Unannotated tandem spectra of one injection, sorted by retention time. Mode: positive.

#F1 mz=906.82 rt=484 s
vs (> 60 %)	226.95
s (25–60 %)	430.91
m (5–25 %)	60.59; 139.38; 147.26; 149.13; 158.97; 159.69; 181.09; 193.08; 226.99; 227.96; 297.01; 333.23; 362.93; 363.91; 439.87; 453.18; 456.94; 495.11; 498.89; 557.29; 566.88; 608.88; 702.85; 735.53; 819.69; 904.62

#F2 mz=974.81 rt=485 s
vs (> 60 %)	226.95
s (25–60 %)	158.96; 362.93; 430.91; 559.83; 563.30
m (5–25 %)	187.64; 212.04; 294.93; 294.97; 298.92; 299.90; 311.23; 362.21; 362.99; 363.94; 381.21; 445.26; 469.29; 474.89; 498.88; 505.34; 524.32; 712.10; 762.93; 790.68; 838.84; 974.46

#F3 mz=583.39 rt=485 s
vs (> 60 %)	583.39
s (25–60 %)	47.31; 158.96; 192.08; 227.20; 244.88; 251.13; 252.88; 254.17; 291.14; 302.42; 312.88; 321.21; 329.25; 332.21; 351.26; 352.09; 454.25; 498.48; 509.30; 523.41; 547.34; 562.45; 581.35
m (5–25 %)	312.14; 359.26; 546.34; 581.50

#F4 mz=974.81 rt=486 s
vs (> 60 %)	226.95
s (25–60 %)	362.92; 430.91; 502.87
m (5–25 %)	130.15; 184.34; 207.15; 294.93; 301.18; 305.14; 307.14; 324.15; 367.09; 431.92; 449.93; 487.41; 496.31; 498.89; 535.29; 566.90; 615.77; 675.39; 690.22; 696.89; 805.44; 875.01; 971.82; 972.60

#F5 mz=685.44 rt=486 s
vs (> 60 %)	685.43
s (25–60 %)	158.97; 162.93; 162.97; 169.05; 230.93; 281.00; 298.49; 371.16; 402.87; 420.92; 474.30; 479.31; 503.14; 527.34; 556.78; 597.33; 650.89; 682.71; 683.63; 685.58
m (5–25 %)	214.01; 319.22; 320.86; 434.81; 541.47; 682.46; 683.55

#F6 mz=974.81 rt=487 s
vs (> 60 %)	226.95
s (25–60 %)	362.92; 430.91; 498.89
m (5–25 %)	66.61; 105.67; 123.05; 133.00; 154.17; 157.00; 180.06; 200.96; 230.93; 270.97; 276.21; 294.94; 337.84; 374.21; 449.28; 508.30; 546.79; 556.51; 566.88; 568.86; 692.74; 726.21; 770.86; 972.56

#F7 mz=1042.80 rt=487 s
vs (> 60 %)	226.95
m (5–25 %)	47.78; 49.71; 91.86; 205.07; 215.09; 216.41; 311.92; 360.25; 362.92; 373.18; 377.30; 379.10; 415.31; 442.97; 458.96; 503.18; 521.78; 542.86; 566.89; 570.85; 584.76; 587.56; 625.43; 634.86; 680.48; 723.82; 974.81

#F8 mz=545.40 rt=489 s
vs (> 60 %)	545.40
s (25–60 %)	135.00; 160.60; 235.13; 237.11; 250.18; 330.87; 356.87; 365.20; 377.58; 487.38; 522.67; 542.64; 543.39; 543.49; 545.35
m (5–25 %)	135.80; 160.98; 292.88; 298.91; 329.17; 401.31; 461.24; 471.88; 476.81; 489.38; 510.35; 529.39

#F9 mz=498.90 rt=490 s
vs (> 60 %)	158.96; 226.95
s (25–60 %)	67.94; 109.00; 227.00; 235.09; 322.86; 335.67; 361.28; 404.38; 435.23; 458.30; 485.38; 495.21; 496.83
m (5–25 %)	53.08; 121.07; 160.98; 162.94; 175.39; 184.89; 319.01; 321.05; 333.18; 371.17; 406.88; 434.80; 464.27

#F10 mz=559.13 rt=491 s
vs (> 60 %)	559.13
s (25–60 %)	459.33; 538.36; 557.42; 559.44; 559.45
m (5–25 %)	109.10; 122.09; 158.96; 221.12; 230.93; 240.92; 262.90; 275.15; 311.85; 316.92; 405.33; 420.23; 427.20; 445.36; 447.24; 458.28; 476.79; 491.21; 499.47; 545.36; 557.32; 557.49

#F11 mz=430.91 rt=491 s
vs (> 60 %)	158.96
s (25–60 %)	52.76; 84.01; 89.75; 100.38; 139.98; 144.15; 182.96; 226.95; 251.12; 276.06; 315.20; 331.17; 343.16; 389.26; 391.79; 429.21; 429.30
m (5–25 %)	90.98; 96.25; 159.03; 172.03; 229.86; 253.28; 428.31; 431.24; 431.28

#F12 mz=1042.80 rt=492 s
vs (> 60 %)	226.95
s (25–60 %)	158.97; 362.94; 430.91; 566.89
m (5–25 %)	135.15; 158.95; 195.06; 219.59; 269.59; 298.92; 317.19; 336.93; 431.91; 433.96; 499.00; 501.30; 582.05; 610.77; 635.44; 716.78; 763.16; 771.80; 787.67; 807.37; 840.67; 840.85; 871.75

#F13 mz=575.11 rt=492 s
vs (> 60 %)	226.96; 245.58; 250.11; 263.21; 285.15; 351.13; 372.17; 397.85; 429.29; 436.32; 553.07; 554.45; 556.85; 573.41; 575.33; 575.41; 575.47
s (25–60 %)	144.60; 144.84; 158.97; 235.13; 240.91; 259.05; 280.16; 431.15; 477.38; 490.83; 556.72

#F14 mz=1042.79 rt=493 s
vs (> 60 %)	226.95; 362.93
s (25–60 %)	138.60; 158.96; 376.32; 430.91; 430.95; 566.91
m (5–25 %)	110.32; 128.92; 227.95; 276.97; 349.20; 399.10; 411.19; 431.91; 437.17; 461.25; 461.34; 498.89; 566.86; 579.35; 700.03; 715.80; 758.76; 771.87; 842.48; 917.63

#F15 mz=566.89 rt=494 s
vs (> 60 %)	226.95
s (25–60 %)	115.15; 158.96
m (5–25 %)	59.63; 80.56; 90.99; 96.09; 107.43; 151.12; 158.05; 159.97; 169.04; 221.14; 227.95; 228.95; 244.12; 249.17; 267.26; 280.96; 298.92; 358.09; 362.87; 464.24; 495.24; 545.86; 564.34; 564.83; 565.38

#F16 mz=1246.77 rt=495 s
vs (> 60 %)	226.95; 362.93
s (25–60 %)	129.12; 363.92; 392.67; 498.91; 515.93; 525.52; 567.87; 614.87; 634.86; 808.74; 1089.45
m (5–25 %)	121.23; 272.05; 278.89; 294.93; 371.16; 531.55; 578.36; 652.79; 663.87; 695.54; 703.85; 770.88; 821.32; 939.14; 1205.03

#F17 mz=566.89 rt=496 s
vs (> 60 %)	158.96; 226.95
s (25–60 %)	230.93
m (5–25 %)	46.33; 59.52; 68.06; 68.35; 79.67; 90.98; 129.72; 136.44; 142.95; 216.59; 227.96; 228.96; 233.07; 238.15; 253.14; 270.95; 298.18; 302.91; 362.85; 380.28; 485.32; 500.85; 529.52; 565.00; 565.30

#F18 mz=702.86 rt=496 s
vs (> 60 %)	158.96; 226.95
m (5–25 %)	72.19; 76.31; 78.28; 90.98; 96.61; 125.84; 130.71; 135.78; 150.80; 159.96; 188.93; 225.13; 252.87; 291.15; 294.93; 362.93; 374.07; 415.29; 415.32; 474.87; 475.34; 532.37; 572.55; 600.56; 699.42; 700.62

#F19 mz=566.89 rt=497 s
vs (> 60 %)	158.96; 226.95
m (5–25 %)	58.30; 71.00; 89.07; 90.98; 132.00; 156.96; 157.12; 158.99; 160.98; 184.89; 228.96; 234.19; 253.10; 271.16; 279.14; 287.11; 298.92; 336.08; 361.23; 362.85; 366.89; 367.23; 526.85; 533.89; 535.36; 564.37

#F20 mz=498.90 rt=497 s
vs (> 60 %)	158.96; 226.95
s (25–60 %)	51.02; 54.34; 73.18; 90.39; 90.98; 97.10; 108.17; 123.08; 137.05; 159.97; 162.94; 164.93; 175.71; 184.89; 227.96; 230.93; 251.13; 252.86; 309.20; 321.10; 376.25; 431.34; 454.36; 455.17; 496.33; 497.34

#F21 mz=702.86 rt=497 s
vs (> 60 %)	226.95
s (25–60 %)	158.97
m (5–25 %)	75.96; 135.55; 137.63; 149.14; 158.99; 159.96; 188.97; 193.96; 227.96; 228.98; 270.92; 283.05; 290.97; 297.04; 375.26; 432.38; 499.17; 516.50; 587.50; 649.76; 650.97; 672.45; 679.10; 700.45; 700.58; 701.36

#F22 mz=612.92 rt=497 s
vs (> 60 %)	135.01; 226.94; 230.93; 270.98; 311.40; 334.27; 485.41; 543.53; 592.78; 612.87; 612.91
s (25–60 %)	176.12; 231.13; 285.11; 301.20; 313.88; 387.39; 417.21; 446.93; 475.31; 478.08; 576.86; 609.38; 609.88; 610.06; 610.86; 611.41; 612.76

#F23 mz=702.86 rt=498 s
vs (> 60 %)	158.96; 226.95
m (5–25 %)	47.47; 105.90; 107.23; 159.98; 181.09; 205.00; 207.19; 228.95; 240.92; 245.59; 362.92; 434.84; 434.88; 435.27; 611.58; 639.55; 660.84; 666.41; 670.45; 670.94; 679.12; 681.46; 699.47; 699.68; 700.56; 700.61

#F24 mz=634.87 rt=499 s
vs (> 60 %)	158.97; 226.95
s (25–60 %)	169.85; 242.89
m (5–25 %)	95.46; 126.07; 148.13; 160.97; 172.60; 178.12; 217.04; 269.73; 306.54; 493.29; 521.35; 569.30; 578.75; 597.39; 598.40; 603.42; 605.39; 611.53; 616.39; 617.40; 621.77; 632.41; 632.94; 634.96

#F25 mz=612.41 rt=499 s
vs (> 60 %)	612.41
s (25–60 %)	583.65; 591.09; 610.74
m (5–25 %)	132.88; 163.46; 187.04; 270.96; 283.27; 304.99; 326.29; 330.90; 335.04; 375.00; 375.22; 401.28; 417.25; 445.23; 481.35; 502.30; 573.29; 573.41; 576.38; 578.36; 609.31; 609.35; 610.05; 610.35

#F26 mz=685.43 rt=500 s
vs (> 60 %)	685.43
s (25–60 %)	685.53
m (5–25 %)	115.10; 164.07; 171.85; 211.09; 233.15; 236.83; 253.16; 265.13; 277.14; 303.17; 317.13; 360.29; 405.33; 496.24; 517.44; 526.02; 603.92; 624.56; 659.12; 682.46; 683.42; 683.44; 683.54; 683.62; 685.59; 685.66

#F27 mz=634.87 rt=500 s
vs (> 60 %)	226.95
s (25–60 %)	109.10; 126.08; 158.96; 159.97; 171.13; 183.06; 226.97; 228.95; 275.06; 311.11; 335.18; 370.20; 419.24; 445.98; 473.39; 509.83; 544.48; 566.39; 595.29; 598.41; 607.76; 616.84; 631.46; 631.51; 632.43; 632.92; 634.94

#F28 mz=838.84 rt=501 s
vs (> 60 %)	226.95
s (25–60 %)	176.97; 232.04; 362.93; 684.61; 781.50; 817.20; 818.49
m (5–25 %)	45.02; 62.70; 110.08; 135.01; 147.06; 153.05; 158.96; 237.10; 333.24; 349.23; 365.01; 403.88; 431.38; 459.22; 559.49; 599.39; 639.54; 749.61; 836.62; 838.56

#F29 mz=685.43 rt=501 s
vs (> 60 %)	685.43
s (25–60 %)	685.50; 685.59
m (5–25 %)	108.72; 158.96; 180.08; 207.03; 209.00; 209.96; 237.11; 251.12; 280.90; 345.19; 362.84; 373.16; 413.19; 429.33; 444.31; 459.19; 473.34; 534.43; 555.42; 595.03; 627.09; 641.41; 648.55; 681.77; 683.43

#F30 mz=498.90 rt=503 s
vs (> 60 %)	158.97
s (25–60 %)	158.19; 177.13; 184.88; 226.96; 295.15; 340.87
m (5–25 %)	78.79; 90.98; 112.77; 160.98; 162.94; 184.98; 209.91; 221.13; 223.14; 227.04; 252.88; 345.24; 401.29; 429.32; 437.34; 457.41; 495.83; 496.29; 496.84; 497.05; 497.35

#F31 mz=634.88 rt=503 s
vs (> 60 %)	226.95
s (25–60 %)	158.96
m (5–25 %)	77.49; 90.97; 156.99; 164.12; 188.15; 227.96; 228.10; 228.96; 301.22; 302.21; 310.27; 311.29; 321.26; 329.06; 332.88; 389.35; 445.37; 543.54; 585.54; 598.91; 615.08; 631.43; 632.43; 632.93; 634.56; 634.65

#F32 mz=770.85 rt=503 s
vs (> 60 %)	226.95
s (25–60 %)	158.96
m (5–25 %)	80.26; 94.50; 116.82; 135.01; 251.09; 301.18; 301.21; 357.90; 362.77; 373.35; 430.91; 439.16; 639.57; 662.43; 702.62; 703.59; 706.52; 712.62; 718.06; 725.67; 749.29; 753.56; 757.51; 767.62; 768.67; 769.16

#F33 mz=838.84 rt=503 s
vs (> 60 %)	158.96; 226.95
s (25–60 %)	362.93; 430.91
m (5–25 %)	88.99; 90.98; 109.52; 135.00; 158.51; 189.14; 220.04; 221.33; 246.12; 282.33; 294.93; 340.96; 366.92; 458.84; 461.39; 498.89; 669.20; 735.68; 769.41; 805.79; 809.54; 816.53; 821.06; 836.60

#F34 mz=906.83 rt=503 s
vs (> 60 %)	226.95
s (25–60 %)	362.92
m (5–25 %)	66.91; 115.18; 130.64; 138.05; 158.96; 162.95; 171.50; 180.89; 193.08; 226.99; 234.89; 244.97; 270.99; 311.07; 356.04; 377.08; 406.94; 430.91; 443.31; 466.86; 505.29; 597.87; 603.82; 633.46; 811.15; 839.64

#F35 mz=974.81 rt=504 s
vs (> 60 %)	226.95
s (25–60 %)	158.96; 362.92; 430.92; 498.91
m (5–25 %)	106.38; 123.05; 147.57; 151.35; 186.14; 210.62; 224.28; 227.25; 229.96; 294.97; 301.21; 313.19; 333.09; 341.25; 359.26; 429.11; 431.93; 437.20; 508.90; 537.09; 648.23; 796.41; 960.95

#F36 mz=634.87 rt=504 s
vs (> 60 %)	158.96; 226.95
s (25–60 %)	632.43; 632.92
m (5–25 %)	67.61; 71.26; 109.10; 117.09; 137.06; 159.00; 159.96; 214.24; 221.12; 222.90; 257.16; 305.15; 311.19; 336.01; 341.25; 359.22; 362.87; 362.93; 371.26; 447.31; 521.37; 569.85; 631.41; 634.67

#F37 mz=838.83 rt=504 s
vs (> 60 %)	158.96; 226.95
s (25–60 %)	90.98; 228.96; 362.92; 430.91
m (5–25 %)	53.60; 87.40; 181.30; 194.08; 225.66; 251.12; 275.22; 301.21; 392.82; 403.22; 415.20; 430.29; 431.93; 454.83; 567.43; 583.28; 611.49; 634.43; 662.12; 803.53; 813.89; 835.64

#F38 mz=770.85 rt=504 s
vs (> 60 %)	226.95
m (5–25 %)	85.53; 87.40; 102.22; 107.07; 114.81; 136.10; 148.65; 158.96; 199.55; 208.91; 228.90; 261.15; 270.99; 275.12; 294.94; 360.29; 362.93; 371.15; 387.28; 430.91; 474.79; 497.36; 598.25; 625.54; 734.89; 738.47; 768.51

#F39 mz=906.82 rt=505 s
vs (> 60 %)	226.95
s (25–60 %)	158.97; 362.92
m (5–25 %)	90.98; 135.95; 139.02; 157.71; 171.02; 227.95; 294.98; 300.08; 301.21; 335.15; 363.00; 430.91; 439.77; 555.40; 562.03; 567.40; 601.50; 656.75; 663.32; 715.35; 728.48; 828.77; 868.58; 877.80; 878.74

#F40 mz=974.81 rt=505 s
vs (> 60 %)	226.95
s (25–60 %)	158.96; 294.95; 362.92; 430.92
m (5–25 %)	55.91; 170.64; 193.04; 207.80; 227.95; 278.14; 296.94; 317.21; 334.65; 361.94; 364.93; 380.13; 391.31; 432.93; 437.18; 502.88; 566.89; 620.51; 675.55; 678.70; 680.60; 823.06; 895.68

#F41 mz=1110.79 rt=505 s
vs (> 60 %)	226.95
s (25–60 %)	149.19; 158.97; 177.05; 227.94; 362.93; 409.43; 430.90; 433.96; 494.27; 500.84; 566.88; 610.77; 634.88; 684.30; 736.30; 781.08; 810.81; 843.74
m (5–25 %)	73.91; 150.97; 169.66; 284.76; 294.94; 322.92; 386.27; 566.92; 814.20

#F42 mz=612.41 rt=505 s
vs (> 60 %)	612.40
s (25–60 %)	511.42; 610.08
m (5–25 %)	123.07; 126.06; 132.99; 135.00; 158.96; 162.04; 229.08; 243.09; 268.85; 301.21; 309.16; 340.35; 375.32; 446.36; 452.83; 460.40; 477.38; 543.33; 543.51; 547.37; 556.38; 575.13; 609.31; 609.35; 612.73

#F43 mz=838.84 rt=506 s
vs (> 60 %)	226.95
s (25–60 %)	294.93
m (5–25 %)	95.71; 134.09; 151.79; 158.97; 158.99; 175.07; 184.89; 195.13; 211.09; 227.95; 234.93; 276.93; 285.10; 331.26; 357.21; 362.92; 430.91; 431.92; 435.13; 460.36; 476.18; 592.85; 803.20; 817.04; 824.28; 831.53

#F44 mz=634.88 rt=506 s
vs (> 60 %)	158.96; 226.95
s (25–60 %)	632.43; 632.93
m (5–25 %)	46.69; 104.64; 110.76; 125.06; 135.12; 148.06; 160.97; 181.08; 183.10; 247.19; 249.08; 294.98; 301.21; 362.92; 363.94; 423.34; 430.92; 493.35; 572.75; 573.50; 579.35; 617.49; 632.54; 634.93

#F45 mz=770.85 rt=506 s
vs (> 60 %)	226.95
s (25–60 %)	158.96; 362.93
m (5–25 %)	152.12; 158.99; 159.97; 193.90; 200.96; 220.06; 227.96; 235.13; 285.14; 294.94; 305.20; 379.96; 430.92; 441.17; 461.36; 461.80; 499.42; 540.78; 583.54; 629.09; 678.77; 684.98; 707.99; 723.02; 745.82

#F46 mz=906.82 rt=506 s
vs (> 60 %)	226.95
s (25–60 %)	430.92
m (5–25 %)	65.02; 83.58; 90.98; 109.14; 119.21; 120.04; 122.11; 135.01; 158.96; 227.95; 268.99; 279.94; 301.90; 311.30; 362.92; 372.31; 413.04; 437.19; 569.45; 602.78; 839.57; 843.40; 860.46; 877.06; 884.94; 903.62

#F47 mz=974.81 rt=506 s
vs (> 60 %)	226.95
s (25–60 %)	362.93; 430.91; 431.92; 498.89
m (5–25 %)	142.86; 149.04; 158.97; 227.95; 229.61; 242.93; 251.09; 252.97; 300.08; 306.66; 327.02; 362.86; 364.92; 371.16; 437.20; 441.17; 487.32; 569.74; 570.93; 589.18; 646.78; 683.79; 713.61

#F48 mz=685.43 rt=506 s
vs (> 60 %)	685.44
s (25–60 %)	80.42; 122.31; 158.97; 226.96; 233.93; 243.95; 273.11; 279.89; 318.13; 330.20; 345.21; 359.26; 435.33; 439.15; 444.86; 446.33; 448.06; 489.32; 584.24; 651.91; 662.79; 682.15; 683.53; 683.66; 685.57
m (5–25 %)	375.32; 491.79

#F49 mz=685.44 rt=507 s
vs (> 60 %)	685.44
s (25–60 %)	663.77
m (5–25 %)	76.73; 175.40; 202.11; 224.42; 226.95; 307.14; 309.17; 333.28; 368.91; 393.26; 402.85; 415.20; 436.26; 454.39; 459.41; 553.29; 553.32; 559.42; 619.51; 640.73; 654.43; 682.22; 682.43; 682.80; 683.61; 685.57

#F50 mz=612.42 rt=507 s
vs (> 60 %)	612.41
s (25–60 %)	135.00; 155.06; 275.13; 283.29; 320.87; 369.20; 383.28; 405.21; 418.85; 426.25; 433.30; 473.31; 473.46; 501.44; 520.81; 549.34; 571.35; 576.90; 590.41; 609.36; 609.46; 609.74; 609.87; 610.43; 610.75; 610.89; 612.24

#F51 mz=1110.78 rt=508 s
vs (> 60 %)	226.95; 430.92
s (25–60 %)	101.87; 123.04; 181.09; 227.96; 249.14; 263.14; 303.11; 317.19; 362.92; 370.20; 431.92; 448.91; 498.38; 498.88; 498.91; 501.34; 553.43; 564.84; 566.89; 634.87; 634.91; 708.06; 772.85; 834.42; 922.20; 1083.09

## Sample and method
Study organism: Actinomyces
Mass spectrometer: maXis
Study: ICBG Stuffs Upload
